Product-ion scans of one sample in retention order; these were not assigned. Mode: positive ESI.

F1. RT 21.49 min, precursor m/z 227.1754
m/z (Th)     abundance
210.1684     100
190.8439     3
158.0658     4
128.9000     4
127.0686     4
124.8538     4
120.0237     11
103.1310     27
64.9875      3
58.0646      31

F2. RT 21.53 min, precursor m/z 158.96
m/z (Th)     abundance
140.1069     18
128.9509     24
124.9673     15
120.0239     8
114.9716     32
114.0913     8
106.9921     5
103.1309     15
96.9610      100
58.0646      25

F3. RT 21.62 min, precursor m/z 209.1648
m/z (Th)     abundance
209.1651     58
192.1387     7
190.9327     4
139.0867     100
127.0867     62
110.0601     10
103.1311     7
100.1122     43
82.0651      4
58.0647      10

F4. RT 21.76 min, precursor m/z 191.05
m/z (Th)     abundance
175.9643     20
162.9928     8
162.9565     8
146.9979     14
145.9901     33
144.9822     100
129.9587     94
119.0029     15
116.9873     41
58.0646      9

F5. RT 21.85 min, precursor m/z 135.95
m/z (Th)     abundance
117.9349     100
107.9504     17
103.1310     25
89.9399      3
58.0646      14

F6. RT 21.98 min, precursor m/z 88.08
m/z (Th)     abundance
71.0492      12
70.0651      100
61.0515      3
58.0645      11

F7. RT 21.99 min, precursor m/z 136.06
m/z (Th)     abundance
117.9349     100
107.9504     19
88.1003      3
84.9881      3
81.9707      3
71.0258      3
64.9230      3
58.0645      19

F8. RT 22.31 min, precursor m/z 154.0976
m/z (Th)     abundance
137.0711     100
127.0868     11
126.1027     11
111.0917     26
84.0808      16
58.0647      5

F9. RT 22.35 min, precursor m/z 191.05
m/z (Th)     abundance
175.9642     19
162.9928     11
162.9563     10
146.9978     13
145.9900     30
144.9822     100
129.9587     99
119.0029     19
116.9872     38
98.9766      7

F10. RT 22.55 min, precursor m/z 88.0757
m/z (Th)     abundance
80.9777      5
71.0492      24
70.0651      100
62.9482      5
58.0647      32

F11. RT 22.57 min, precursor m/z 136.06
m/z (Th)     abundance
120.0236     5
117.9349     100
115.0100     2
107.9504     19
89.9399      5
61.9598      2
58.0646      12

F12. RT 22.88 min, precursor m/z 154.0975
m/z (Th)     abundance
137.0711     100
127.0867     9
126.1027     10
111.0917     25
84.0808      18
58.0645      3

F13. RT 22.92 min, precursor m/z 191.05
m/z (Th)     abundance
175.9642     17
162.9928     10
162.9565     8
146.9979     14
145.9900     32
144.9823     96
129.9587     100
119.0029     20
116.9873     40
98.9767      7

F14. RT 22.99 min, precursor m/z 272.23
m/z (Th)     abundance
255.1709     12
254.9313     7
244.9382     18
239.9733     8
226.9279     100
219.8744     8
171.8017     7
136.0055     10
120.1030     6
65.8829      6

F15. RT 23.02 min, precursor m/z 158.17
m/z (Th)     abundance
140.1071     100
128.9509     9
124.9670     11
120.0240     5
116.9763     17
114.9714     19
114.0914     36
106.9919     16
96.9610      52
58.0646      21

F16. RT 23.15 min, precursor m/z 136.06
m/z (Th)     abundance
129.1205     3
117.9955     3
117.9348     100
109.0354     3
107.9504     17
68.9799      3
65.0877      2
58.9917      2
58.0647      11
53.0523      3

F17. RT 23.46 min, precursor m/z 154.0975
m/z (Th)     abundance
137.0711     100
127.0867     10
126.1027     11
111.0918     26
84.0808      20

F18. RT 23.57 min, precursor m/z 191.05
m/z (Th)     abundance
175.9642     21
162.9929     11
162.9565     9
146.9977     14
145.9900     35
144.9822     100
129.9587     100
119.0029     21
116.9873     40
98.9766      9

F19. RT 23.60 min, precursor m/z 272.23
m/z (Th)     abundance
255.1705     13
254.9302     7
246.7868     5
244.9380     20
226.9280     100
201.0501     7
162.8506     6
159.1583     5
120.0237     11
119.9742     6

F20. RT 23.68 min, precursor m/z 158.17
m/z (Th)     abundance
140.1071     100
128.9512     7
120.0237     9
116.9765     14
114.9715     14
114.0915     32
113.0598     10
106.9919     17
96.9610      37
58.0645      13

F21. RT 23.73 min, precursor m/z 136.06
m/z (Th)     abundance
131.0383     2
120.0235     6
117.9917     3
117.9349     100
111.0601     3
110.0030     3
107.9504     18
89.9396      4
82.0119      3
58.0645      12

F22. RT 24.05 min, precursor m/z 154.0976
m/z (Th)     abundance
137.0711     100
127.0867     10
126.1027     11
111.0917     25
109.0762     2
84.0807      19
58.0646      3

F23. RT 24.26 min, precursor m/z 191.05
m/z (Th)     abundance
175.9642     20
175.0490     9
162.9926     11
146.9978     15
145.9900     38
144.9823     96
129.9587     100
119.0029     18
116.9872     37
98.9766      9

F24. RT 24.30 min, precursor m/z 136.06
m/z (Th)     abundance
121.9254     2
120.0238     5
117.9349     100
107.9505     17
103.0794     3
97.8683      2
61.0687      2
58.0646      6

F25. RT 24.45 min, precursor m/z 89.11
m/z (Th)     abundance
72.0808      100
71.0684      10
67.9547      6
58.0645      16

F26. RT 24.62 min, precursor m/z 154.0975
m/z (Th)     abundance
137.0711     100
127.0867     10
126.1027     10
111.0917     26
84.0808      18

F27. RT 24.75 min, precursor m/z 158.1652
m/z (Th)     abundance
140.1071     100
128.9508     7
120.0239     5
119.9742     4
116.9763     10
114.9716     12
114.0914     30
113.0596     8
106.9919     10
96.9610      25

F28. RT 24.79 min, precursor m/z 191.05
m/z (Th)     abundance
175.9643     19
162.9928     11
162.9563     8
146.9978     13
145.9900     42
144.9822     100
129.9587     98
119.0028     20
116.9873     44
98.9765      7

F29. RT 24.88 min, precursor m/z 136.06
m/z (Th)     abundance
120.0239     4
117.9349     100
107.9505     19
84.8649      2
58.0647      4

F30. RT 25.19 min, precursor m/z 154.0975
m/z (Th)     abundance
137.0711     100
127.0867     9
126.1027     10
111.0917     26
109.0762     2
84.0808      17

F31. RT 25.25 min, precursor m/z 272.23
m/z (Th)     abundance
258.8922     7
255.1699     16
254.9313     8
244.9393     16
226.9278     100
200.9260     6
191.0650     6
138.1169     6
120.0239     12
119.9743     8

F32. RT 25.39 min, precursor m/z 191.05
m/z (Th)     abundance
175.9642     20
162.9928     11
162.9564     8
146.9979     13
145.9900     41
144.9822     100
129.9587     93
119.0029     20
116.9873     42
98.9767      9

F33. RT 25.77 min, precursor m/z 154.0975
m/z (Th)     abundance
137.0711     100
127.0867     9
126.1026     10
111.0917     26
84.0808      19

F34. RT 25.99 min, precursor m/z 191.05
m/z (Th)     abundance
175.9642     18
162.9927     10
162.9563     9
146.9978     16
145.9900     31
144.9822     96
129.9587     100
119.0029     20
116.9872     43
98.9766      7

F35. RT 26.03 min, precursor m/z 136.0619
m/z (Th)     abundance
120.0238     3
119.9741     5
117.9348     100
107.9505     17
80.9004      3
77.8796      3
69.9139      3
59.9467      3
58.0647      6
53.9554      3

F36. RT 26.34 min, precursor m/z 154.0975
m/z (Th)     abundance
137.0711     100
127.0867     10
126.1026     11
111.0918     26
84.0808      20

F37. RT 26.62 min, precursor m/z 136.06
m/z (Th)     abundance
120.0237     3
117.9349     100
107.9505     18
89.9400      4
79.0430      2
58.0646      2

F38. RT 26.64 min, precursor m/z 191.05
m/z (Th)     abundance
175.9642     21
162.9928     10
162.9564     9
146.9978     14
145.9900     37
144.9822     94
129.9587     100
119.0029     18
116.9872     44
98.9766      8

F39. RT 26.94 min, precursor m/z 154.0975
m/z (Th)     abundance
137.0711     100
127.0867     10
126.1026     11
111.0917     26
84.0808      21

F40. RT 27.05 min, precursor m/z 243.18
m/z (Th)     abundance
227.9357     27
226.1440     9
214.9644     15
199.1436     6
198.9692     13
197.9612     10
196.9536     100
181.9301     30
123.1169     30
120.0235     6

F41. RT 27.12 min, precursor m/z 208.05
m/z (Th)     abundance
206.0349     6
196.9201     100
189.8665     7
180.0901     6
178.9096     27
142.0188     17
136.0059     8
119.9743     10
117.9950     13
58.0645      15

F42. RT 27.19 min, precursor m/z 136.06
m/z (Th)     abundance
120.0236     2
119.9743     2
117.9349     100
107.9505     21
89.9400      4
58.0646      4

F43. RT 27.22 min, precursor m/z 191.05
m/z (Th)     abundance
175.9642     18
162.9927     12
162.9563     11
146.9978     15
145.9900     25
144.9822     94
129.9587     100
119.0028     20
116.9872     41
98.9766      9

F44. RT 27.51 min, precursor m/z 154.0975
m/z (Th)     abundance
137.0711     100
136.0055     2
127.0867     9
126.1027     10
111.0917     26
84.0808      17

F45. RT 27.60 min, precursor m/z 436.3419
m/z (Th)     abundance
418.9383     7
418.9140     6
417.9159     12
393.8469     5
391.2847     100
389.8533     8
375.8372     13
324.9131     7
120.0237     8
116.1490     6

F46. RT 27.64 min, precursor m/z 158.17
m/z (Th)     abundance
140.1071     100
128.9508     8
124.9672     7
120.0235     8
116.9764     12
114.9716     12
114.0914     40
113.0597     10
106.9919     12
96.9610      36

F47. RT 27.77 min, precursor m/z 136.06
m/z (Th)     abundance
120.0236     5
119.9740     5
117.9349     100
107.9504     19
89.9400      3
58.0646      4

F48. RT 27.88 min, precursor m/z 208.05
m/z (Th)     abundance
196.9200     100
195.1770     9
178.9098     28
153.9832     7
136.0057     16
132.9286     8
124.0933     10
120.0236     15
117.9952     7
58.0646      17

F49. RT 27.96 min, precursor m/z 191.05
m/z (Th)     abundance
175.9642     19
162.9927     10
162.9563     8
146.9978     15
145.9900     36
144.9822     88
129.9587     100
119.0028     20
116.9872     43
98.9766      7

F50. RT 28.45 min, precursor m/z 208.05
m/z (Th)     abundance
196.9201     100
192.1809     7
190.1074     10
178.9095     29
142.0186     9
136.0057     13
120.0236     11
119.9745     10
117.9958     6
58.0647      11

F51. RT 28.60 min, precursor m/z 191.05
m/z (Th)     abundance
175.9642     18
162.9927     9
162.9563     9
146.9977     13
145.9900     34
144.9822     93
129.9587     100
119.0029     20
116.9872     42
98.9767      7

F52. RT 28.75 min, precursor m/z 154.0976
m/z (Th)     abundance
137.0711     100
136.0057     3
127.0868     12
126.1027     10
120.0234     3
119.9742     2
117.9948     2
111.0917     26
84.0808      22

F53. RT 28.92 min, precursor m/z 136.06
m/z (Th)     abundance
124.0043     3
120.0239     4
119.9744     6
117.9348     100
107.9504     23
89.9399      6
81.9872      3
66.9715      3
58.0648      3
56.0441      3

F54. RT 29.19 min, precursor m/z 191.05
m/z (Th)     abundance
175.9642     18
162.9928     11
162.9563     8
146.9978     16
145.9900     36
144.9822     92
129.9587     100
119.0029     19
116.9872     45
98.9767      9

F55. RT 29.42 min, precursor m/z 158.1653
m/z (Th)     abundance
141.0912     8
140.1071     100
136.0057     6
124.9672     7
116.9763     7
114.9716     8
114.0914     44
113.0598     8
106.9921     6
96.9610      22

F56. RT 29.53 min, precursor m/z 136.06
m/z (Th)     abundance
133.9821     2
120.0237     3
119.9746     4
117.9348     100
107.9505     18
89.9399      4
58.0647      3

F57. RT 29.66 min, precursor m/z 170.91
m/z (Th)     abundance
154.1596     50
154.0500     50
152.9038     38
136.0056     71
126.9953     100
120.0238     74
119.9743     83
117.9953     46
79.0223      40
58.0647      64

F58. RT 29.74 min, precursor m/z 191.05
m/z (Th)     abundance
175.9642     18
162.9928     11
162.9564     8
146.9978     14
145.9900     33
144.9822     100
129.9587     96
119.0028     21
116.9872     45
98.9766      9

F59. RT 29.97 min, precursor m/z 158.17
m/z (Th)     abundance
141.1389     4
140.1071     100
128.9508     7
119.9742     5
116.9763     6
114.9717     10
114.0914     34
113.0598     10
106.9919     7
96.9609      23

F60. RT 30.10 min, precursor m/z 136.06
m/z (Th)     abundance
119.9743     2
117.9349     100
107.9505     22
89.9399      3

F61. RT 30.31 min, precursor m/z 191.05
m/z (Th)     abundance
175.9642     18
175.0489     8
162.9928     9
162.9563     8
146.9978     14
145.9900     30
144.9822     83
129.9586     100
119.0029     20
116.9872     41

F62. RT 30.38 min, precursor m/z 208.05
m/z (Th)     abundance
205.2591     7
196.9201     100
189.9259     11
178.9095     25
172.0660     9
166.9120     7
142.0186     10
136.0056     13
120.0234     9
58.0645      12

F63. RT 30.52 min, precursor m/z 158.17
m/z (Th)     abundance
140.1071     100
136.0058     10
128.9509     5
124.9673     7
120.0233     5
114.9716     9
114.0914     33
113.0597     9
106.9920     6
96.9610      28

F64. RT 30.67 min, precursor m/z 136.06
m/z (Th)     abundance
122.1369     3
119.9744     5
118.9780     3
117.9348     100
107.9504     19
100.8662     3
89.9394      3
76.9400      3
63.9257      3
58.0651      3

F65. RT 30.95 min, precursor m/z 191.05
m/z (Th)     abundance
175.9641     18
175.0489     21
162.9927     11
162.9564     9
146.9978     15
145.9900     44
144.9822     98
129.9587     100
119.0028     19
116.9872     42

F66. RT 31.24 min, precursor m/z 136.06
m/z (Th)     abundance
120.0099     3
119.9742     7
117.9348     100
107.9504     25
106.0953     3
91.0711      2
89.9401      6
80.8827      2
77.0524      3
76.9095      3

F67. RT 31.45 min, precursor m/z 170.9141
m/z (Th)     abundance
170.9142     100
164.9271     7
158.9629     7
154.1588     11
152.9039     9
136.0055     10
100.1119     12
84.1025      6
67.9893      6
65.9446      6

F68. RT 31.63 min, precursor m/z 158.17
m/z (Th)     abundance
141.1388     5
140.1071     100
128.9508     3
116.9763     5
114.9717     6
114.0914     34
113.0597     8
106.9920     7
96.9610      19
72.0808      4

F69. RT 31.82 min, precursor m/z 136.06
m/z (Th)     abundance
126.9903     2
120.0239     3
119.9743     5
119.0668     2
117.9349     100
107.9504     18
97.8698      2
89.9400      5
68.9884      3
58.0647      4

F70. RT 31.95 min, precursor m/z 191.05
m/z (Th)     abundance
175.9642     19
162.9928     10
162.9561     8
146.9978     15
145.9900     32
144.9822     100
129.9587     100
119.0029     21
116.9872     41
98.9765      6

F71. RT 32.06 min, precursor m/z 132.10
m/z (Th)     abundance
119.9743     10
117.9947     5
114.9713     5
114.0916     16
113.9636     5
109.9334     4
97.1121      4
94.8816      4
88.0757      100
88.0533      4

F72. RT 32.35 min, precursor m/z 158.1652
m/z (Th)     abundance
141.1387     7
140.1071     100
128.9509     6
119.9742     5
116.9763     5
114.9716     12
114.0914     32
113.0596     10
106.9919     7
96.9610      30

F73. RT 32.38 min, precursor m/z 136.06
m/z (Th)     abundance
128.1310     3
117.9952     3
117.9348     100
113.8756     3
111.8646     3
107.9505     19
89.9398      3
80.0889      3
69.0351      3
58.0648      3

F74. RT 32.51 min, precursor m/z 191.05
m/z (Th)     abundance
175.9642     18
175.0489     17
162.9926     10
162.9563     8
146.9978     13
145.9900     43
144.9822     99
129.9587     100
119.0029     24
116.9873     45

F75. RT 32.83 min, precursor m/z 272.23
m/z (Th)     abundance
255.1702     21
244.9384     17
228.2539     5
226.9279     100
185.9855     5
153.1142     6
136.0054     9
120.0239     7
119.9744     6
94.1288      5

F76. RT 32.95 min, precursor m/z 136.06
m/z (Th)     abundance
119.9741     4
117.9348     100
114.1018     3
108.9731     2
107.9504     19
89.9399      6

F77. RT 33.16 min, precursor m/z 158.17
m/z (Th)     abundance
141.1389     5
140.1071     100
128.9510     7
124.9670     9
116.9763     6
114.9716     15
114.0914     32
113.0598     9
106.9921     7
96.9609      41

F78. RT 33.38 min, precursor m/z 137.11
m/z (Th)     abundance
137.1074     100
123.0262     5
120.0233     8
119.9742     10
117.9950     7
115.1466     5
110.0713     19
107.9868     9
76.9222      5
70.0218      5

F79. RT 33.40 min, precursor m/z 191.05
m/z (Th)     abundance
175.9642     19
162.9926     9
162.9564     9
146.9977     13
145.9900     33
144.9822     100
129.9587     98
119.0028     19
116.9872     41
98.9766      6

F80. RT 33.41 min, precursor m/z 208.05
m/z (Th)     abundance
196.9200     100
190.1064     12
189.9247     9
178.9089     22
172.0659     12
142.0187     17
136.9684     8
136.0058     16
119.9743     12
94.9034      8

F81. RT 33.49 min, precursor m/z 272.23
m/z (Th)     abundance
259.1531     6
255.1705     36
246.0259     5
245.1143     5
244.9389     20
230.8677     5
226.9278     100
136.0057     7
120.0235     7
119.9743     10

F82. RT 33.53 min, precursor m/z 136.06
m/z (Th)     abundance
127.9765     3
119.9741     5
117.9348     100
117.1541     3
107.9505     20
106.0287     3
97.9771      3
89.9399      4
76.1029      3
74.0882      3

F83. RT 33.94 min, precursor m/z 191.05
m/z (Th)     abundance
175.9642     17
162.9928     10
162.9563     9
146.9978     15
145.9900     35
144.9822     94
129.9587     100
119.0028     21
116.9873     41
98.9766      8

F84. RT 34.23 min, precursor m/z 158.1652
m/z (Th)     abundance
141.1385     4
140.1071     100
128.9508     5
124.9672     5
116.9764     4
114.9714     6
114.0914     34
113.0597     9
96.9609      23
72.0807      4

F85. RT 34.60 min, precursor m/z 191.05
m/z (Th)     abundance
175.9642     17
162.9927     12
162.9564     8
146.9977     15
145.9900     35
144.9822     97
129.9587     100
119.0029     21
116.9872     47
98.9766      7

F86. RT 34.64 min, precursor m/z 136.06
m/z (Th)     abundance
131.1174     2
119.9742     3
117.9348     100
107.9504     19
89.9400      3

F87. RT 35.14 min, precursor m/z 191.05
m/z (Th)     abundance
175.9642     18
162.9928     9
162.9564     9
146.9978     14
145.9900     36
144.9822     90
129.9587     100
119.0029     20
116.9872     43
98.9765      7

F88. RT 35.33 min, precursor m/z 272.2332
m/z (Th)     abundance
257.9182     8
255.1705     78
254.9326     16
244.9387     23
226.9279     100
226.0732     7
136.0058     10
130.0364     7
120.0235     13
73.9847      7

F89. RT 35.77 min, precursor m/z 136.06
m/z (Th)     abundance
125.1306     2
119.9937     3
119.9743     8
117.9348     100
109.1191     3
107.9504     24
89.9400      4
86.0876      2
76.9147      3
73.0253      3

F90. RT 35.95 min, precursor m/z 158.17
m/z (Th)     abundance
141.1386     8
140.1071     100
128.9508     7
124.9670     6
119.9745     4
114.9715     16
114.0914     39
113.0597     9
96.9610      32
58.0644      3

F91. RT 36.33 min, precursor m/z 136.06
m/z (Th)     abundance
129.9944     2
120.0238     5
118.8878     2
117.9348     100
109.0767     2
107.9505     22
58.0357      2

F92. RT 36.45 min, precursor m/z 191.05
m/z (Th)     abundance
175.9641     20
162.9927     10
162.9563     7
146.9977     15
145.9900     40
144.9822     99
129.9587     100
119.0029     20
116.9872     43
98.9766      9

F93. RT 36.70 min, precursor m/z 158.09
m/z (Th)     abundance
141.1387     7
140.1071     100
136.0059     4
116.9764     6
114.9719     3
114.0914     35
113.0597     11
106.9919     4
96.9611      7
72.0808      3

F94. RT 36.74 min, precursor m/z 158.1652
m/z (Th)     abundance
141.1387     9
140.1071     100
124.9669     3
116.9764     3
114.9715     5
114.0914     31
113.0598     10
106.9919     4
96.9610      14
72.0807      4

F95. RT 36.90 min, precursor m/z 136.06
m/z (Th)     abundance
136.0611     4
120.0234     4
119.9741     5
117.9348     100
110.9404     3
107.9504     24
101.0071     3
89.9395      4
62.0635      3
58.0645      4

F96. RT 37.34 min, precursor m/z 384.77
m/z (Th)     abundance
368.0768     15
367.0917     6
354.2465     5
335.2292     29
334.7277     100
314.7119     12
302.1961     9
284.1858     9
234.1777     44
193.1387     11

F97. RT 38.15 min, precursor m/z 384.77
m/z (Th)     abundance
368.0769     40
367.0932     10
354.2472     8
335.2293     38
334.7277     100
314.7119     8
302.1965     10
284.1857     10
234.1777     44
193.1395     6

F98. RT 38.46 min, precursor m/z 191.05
m/z (Th)     abundance
175.9641     18
162.9927     10
162.9564     9
146.9977     16
145.9899     46
144.9822     96
129.9587     100
119.0029     19
116.9872     48
98.9766      10

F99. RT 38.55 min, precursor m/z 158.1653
m/z (Th)     abundance
141.1386     5
140.1071     100
120.0232     4
116.9763     4
114.9715     7
114.0914     37
113.0598     11
106.9918     4
96.9610      16
72.0807      4

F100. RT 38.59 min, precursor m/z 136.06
m/z (Th)     abundance
120.0236     4
119.9744     9
119.9469     5
117.9947     5
117.9348     100
107.9504     19
89.0852      4
56.0337      4

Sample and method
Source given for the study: environmental samples
Mass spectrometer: LTQ Orbitrap Velos Pro
Sample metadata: microcosm type: biotic; time: day 14; health: hydraulic fracturing unimpacted; setting: West Elk stream; material: stream water; treatment: DBNPA biocide
Study: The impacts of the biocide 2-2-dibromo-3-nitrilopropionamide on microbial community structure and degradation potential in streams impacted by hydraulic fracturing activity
